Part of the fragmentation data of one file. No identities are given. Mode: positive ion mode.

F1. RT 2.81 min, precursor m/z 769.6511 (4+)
mzs <- c(213.0886, 215.1403, 216.1329, 226.1189, 226.1558, 230.1137, 240.1353, 244.1311, 261.1285, 262.1325, 286.1762, 344.1260, 346.1773, 1092.6488)
intensities <- c(83.9, 23.4, 26.8, 100.0, 23.0, 21.7, 53.6, 22.8, 29.8, 22.7, 22.9, 23.2, 33.3, 21.9)

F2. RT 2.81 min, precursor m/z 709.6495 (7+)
mzs <- c(344.1259, 355.1623, 415.1623, 424.2175, 442.2289, 544.2036, 585.2554, 656.3714, 716.2684, 769.6323, 773.8881, 830.8961, 831.4029, 916.3594)
intensities <- c(100.0, 58.3, 57.6, 56.2, 62.6, 74.4, 93.5, 45.1, 38.1, 36.3, 41.0, 44.5, 53.6, 40.6)

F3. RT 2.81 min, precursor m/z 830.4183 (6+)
mzs <- c(355.1644, 424.2170, 442.2265, 543.2792, 601.2974, 619.3091, 625.2917, 656.3656, 778.3737, 778.8842, 813.3822, 830.4299, 913.4525, 1005.4576)
intensities <- c(44.9, 48.7, 50.2, 34.9, 33.8, 41.7, 36.2, 47.3, 100.0, 42.1, 33.2, 49.8, 39.8, 44.4)

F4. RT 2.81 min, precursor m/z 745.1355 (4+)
mzs <- c(208.1087, 209.0919, 213.0894, 226.1185, 227.1008, 230.1137, 240.1355, 244.1270, 250.1193, 301.0442, 317.1502, 318.1530, 319.1544, 344.1260)
intensities <- c(23.5, 35.7, 82.2, 100.0, 22.7, 19.3, 84.4, 32.0, 19.1, 42.8, 29.1, 49.0, 18.2, 17.8)

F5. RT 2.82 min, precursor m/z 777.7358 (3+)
mzs <- c(167.0800, 183.1491, 185.0908, 187.0718, 195.1118, 198.1246, 211.1452, 213.0852, 216.1328, 226.1186, 227.0679, 240.0991, 240.1344, 316.1146)
intensities <- c(29.4, 44.8, 42.0, 28.3, 35.2, 35.1, 28.1, 31.8, 32.5, 85.1, 100.0, 41.5, 66.7, 62.0)

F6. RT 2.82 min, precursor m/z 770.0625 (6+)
mzs <- c(327.1674, 332.1274, 337.1479, 344.1260, 346.1773, 355.1644, 424.2171, 497.2337, 543.2792, 831.4070, 902.1192, 907.4658, 1025.5005, 1093.6189)
intensities <- c(48.8, 52.5, 76.4, 94.9, 47.4, 42.7, 100.0, 45.9, 74.0, 46.4, 61.6, 52.5, 50.7, 44.2)

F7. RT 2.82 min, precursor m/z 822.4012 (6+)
mzs <- c(355.1644, 512.8018, 543.2793, 599.7492, 822.3905, 1161.2441, 2208.7271, 2230.9573)
intensities <- c(18.3, 15.5, 22.7, 16.6, 100.0, 18.2, 25.3, 20.6)

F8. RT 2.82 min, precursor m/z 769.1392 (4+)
mzs <- c(213.0884, 215.1403, 226.1192, 226.1558, 240.1351, 244.1311, 261.1285, 262.1279, 286.1762, 301.0442, 337.1545, 344.1260, 346.1773, 1092.6101)
intensities <- c(98.1, 28.4, 100.0, 24.5, 72.4, 34.1, 31.9, 39.3, 28.9, 33.1, 24.0, 28.1, 40.4, 28.0)

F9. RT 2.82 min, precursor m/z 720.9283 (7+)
mzs <- c(355.1644, 424.2171, 476.8059, 668.1473, 769.3813, 778.3712, 830.9183, 831.8962, 994.4934, 3338.1152)
intensities <- c(100.0, 68.4, 58.3, 53.6, 62.3, 56.9, 77.8, 61.6, 52.7, 57.1)

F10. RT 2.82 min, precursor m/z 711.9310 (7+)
mzs <- c(355.1616, 360.1219, 424.2162, 442.2291, 496.1998, 525.2661, 543.2792, 585.2527, 619.3091, 777.9107, 778.3915, 785.4121, 830.9171, 913.4524)
intensities <- c(70.2, 74.5, 61.7, 66.8, 43.7, 41.3, 43.1, 100.0, 47.3, 53.3, 53.3, 47.9, 57.0, 48.3)

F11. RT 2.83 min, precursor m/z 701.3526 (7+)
mzs <- c(457.1914, 598.2855, 607.3094, 607.8239, 621.3160, 621.8151, 677.8556, 825.4177, 1087.5104, 1115.5289, 1116.4895)
intensities <- c(30.1, 25.6, 38.3, 25.6, 100.0, 47.1, 97.1, 26.1, 51.4, 62.3, 37.4)

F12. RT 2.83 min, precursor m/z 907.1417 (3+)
mzs <- c(201.0883, 213.0886, 217.0808, 226.1193, 227.0673, 240.1351, 258.1108, 259.0930, 288.1194, 301.0218, 301.0610, 316.1159, 790.2786, 1237.4880)
intensities <- c(27.1, 68.1, 29.3, 40.3, 100.0, 43.6, 28.9, 30.4, 29.9, 48.6, 38.3, 80.9, 25.6, 25.9)

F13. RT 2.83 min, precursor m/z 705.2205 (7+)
mzs <- c(344.1260, 355.1644, 378.8967, 424.2077, 561.9204, 569.2555, 624.0850, 674.0447, 887.9485, 1772.8252, 2044.0433, 2933.6746, 3133.3442, 3993.3655)
intensities <- c(26.6, 19.3, 100.0, 16.4, 31.2, 24.8, 19.3, 18.0, 31.7, 16.6, 16.5, 17.7, 19.3, 17.9)

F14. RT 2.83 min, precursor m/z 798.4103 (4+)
mzs <- c(226.1193, 240.1311, 244.1311, 268.1289, 301.0442, 379.9833, 739.3831, 798.4018, 826.9216, 921.5073, 949.5172, 950.4916, 3061.9111)
intensities <- c(100.0, 54.1, 33.8, 60.2, 88.6, 32.4, 91.3, 35.1, 33.8, 53.0, 82.0, 37.9, 42.4)

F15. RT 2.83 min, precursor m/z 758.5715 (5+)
mzs <- c(281.0492, 286.1035, 288.1187, 299.0628, 301.0386, 301.1508, 316.1154, 317.1199, 344.9774, 355.0710, 358.1216, 359.0232, 387.1509, 415.0361)
intensities <- c(14.9, 27.6, 25.3, 62.0, 16.6, 15.4, 100.0, 13.5, 12.2, 12.7, 11.7, 28.9, 46.9, 12.9)

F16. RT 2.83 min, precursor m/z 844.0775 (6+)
mzs <- c(389.2624, 415.1632, 543.2521, 545.1464, 550.3067, 585.2438, 619.3092, 698.3337, 826.4369, 830.8926, 907.7887, 999.2914, 2106.0334)
intensities <- c(76.5, 83.8, 78.3, 79.6, 80.6, 93.6, 90.9, 82.9, 87.2, 83.9, 100.0, 90.6, 96.5)

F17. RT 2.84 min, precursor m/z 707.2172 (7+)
mzs <- c(355.1644, 356.1581, 442.2365, 487.7542, 951.4676, 2450.7124, 3118.5225)
intensities <- c(85.4, 100.0, 67.5, 67.8, 91.5, 69.2, 77.3)

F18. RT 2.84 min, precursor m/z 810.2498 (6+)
mzs <- c(337.1479, 344.1260, 368.1945, 428.0339, 438.2010, 457.1914, 514.2509, 543.2792, 544.2048, 554.2496, 585.2590, 758.3445, 794.1564, 871.4518)
intensities <- c(22.1, 31.3, 21.6, 100.0, 17.2, 40.6, 25.5, 20.1, 19.8, 43.8, 17.6, 19.1, 17.7, 20.1)

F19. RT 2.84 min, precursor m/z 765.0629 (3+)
mzs <- c(162.0762, 183.1489, 185.0907, 198.1246, 209.0919, 211.1452, 213.0878, 216.1351, 226.1185, 240.1343, 295.1384, 301.0386, 313.1502, 372.2165)
intensities <- c(35.2, 80.6, 43.0, 30.0, 25.5, 35.3, 47.0, 38.1, 100.0, 42.0, 23.9, 23.1, 30.3, 24.2)

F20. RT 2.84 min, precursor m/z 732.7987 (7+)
mzs <- c(355.1644, 407.8512, 442.2265, 473.1941, 481.9664, 493.2232, 785.3885, 830.8926, 831.4070, 2520.2742, 4475.7402)
intensities <- c(82.4, 77.7, 100.0, 88.9, 58.3, 81.7, 65.1, 62.4, 83.2, 71.7, 72.8)

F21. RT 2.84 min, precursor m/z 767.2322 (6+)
mzs <- c(344.1260, 359.1569, 424.2171, 428.0321, 544.2048, 922.7398, 961.5021, 2690.1743)
intensities <- c(55.8, 43.2, 51.0, 100.0, 56.6, 39.7, 44.8, 44.1)

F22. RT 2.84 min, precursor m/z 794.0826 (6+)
mzs <- c(337.1545, 344.1260, 355.1644, 415.1632, 463.1467, 499.5509, 501.7999, 528.2381, 625.2918, 665.2092, 682.2342, 716.0784, 773.8913)
intensities <- c(32.6, 45.0, 34.8, 28.8, 28.5, 28.5, 29.1, 29.6, 30.9, 48.2, 100.0, 30.0, 34.7)

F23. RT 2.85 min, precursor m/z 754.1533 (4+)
mzs <- c(211.1452, 226.1192, 269.1594, 270.1433, 301.0274, 323.1704, 325.1880, 509.2920, 721.3943, 734.3977, 734.9142, 782.9369, 783.4310, 1066.5287)
intensities <- c(24.1, 100.0, 18.4, 22.1, 22.1, 19.2, 23.5, 19.6, 18.9, 32.1, 21.8, 17.2, 18.5, 20.0)

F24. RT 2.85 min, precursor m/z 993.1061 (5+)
mzs <- c(344.1259, 355.1618, 415.1613, 442.2306, 544.2017, 619.2933, 831.4030, 1005.4491, 1101.5426, 1148.6038, 1148.8545, 1465.7346, 1660.8086, 1661.8262)
intensities <- c(100.0, 63.1, 52.5, 41.0, 78.6, 62.7, 53.5, 42.9, 59.5, 58.7, 52.0, 41.8, 75.3, 60.4)

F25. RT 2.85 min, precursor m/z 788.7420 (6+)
mzs <- c(344.1260, 348.0727, 355.1572, 361.1453, 415.1632, 424.2171, 543.2657, 544.2048, 585.2438, 769.8856, 819.9210, 837.0978, 901.4216, 908.4938)
intensities <- c(100.0, 65.5, 49.0, 62.2, 39.2, 37.3, 34.8, 50.0, 41.9, 39.3, 40.8, 41.4, 36.6, 41.3)

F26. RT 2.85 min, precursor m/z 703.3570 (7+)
mzs <- c(378.8963, 393.9208, 418.2130, 465.5637, 473.2494, 585.2590, 3297.4956)
intensities <- c(100.0, 43.3, 32.3, 32.7, 40.0, 51.7, 44.3)

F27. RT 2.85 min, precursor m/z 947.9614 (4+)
mzs <- c(286.1035, 288.1194, 301.0386, 316.1152, 317.1199, 384.1926, 387.1519, 814.3793, 1102.2106, 1102.5249, 1143.5228, 1272.5160, 1424.1711, 1470.6873)
intensities <- c(13.4, 32.3, 31.2, 100.0, 11.7, 11.7, 52.1, 12.0, 11.1, 9.8, 11.9, 11.7, 11.4, 10.8)

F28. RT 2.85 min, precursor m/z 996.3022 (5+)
mzs <- c(342.1268, 381.2508, 601.2816, 654.4024, 773.4062, 830.9183, 920.4572, 923.7034, 1036.5172, 1922.0164)
intensities <- c(97.2, 63.5, 71.1, 64.2, 66.8, 71.3, 74.0, 67.2, 100.0, 67.0)

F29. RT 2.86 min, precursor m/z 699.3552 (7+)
mzs <- c(538.8881, 659.3544, 1115.5289, 1952.7739, 3881.4534)
intensities <- c(67.3, 100.0, 81.0, 68.5, 77.9)

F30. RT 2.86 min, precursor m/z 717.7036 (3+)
mzs <- c(185.0925, 198.1246, 201.0883, 209.0910, 213.0881, 216.1362, 226.1189, 240.1351, 244.1311, 301.0273, 344.1263, 544.2047, 889.9684, 890.4816)
intensities <- c(31.9, 16.6, 19.6, 32.3, 91.8, 16.4, 100.0, 33.8, 28.3, 21.2, 29.0, 15.8, 18.1, 15.0)

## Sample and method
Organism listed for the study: Rattus norvegicus
Instrument: Thermo Q Exactive HF-X Orbitrap
Method: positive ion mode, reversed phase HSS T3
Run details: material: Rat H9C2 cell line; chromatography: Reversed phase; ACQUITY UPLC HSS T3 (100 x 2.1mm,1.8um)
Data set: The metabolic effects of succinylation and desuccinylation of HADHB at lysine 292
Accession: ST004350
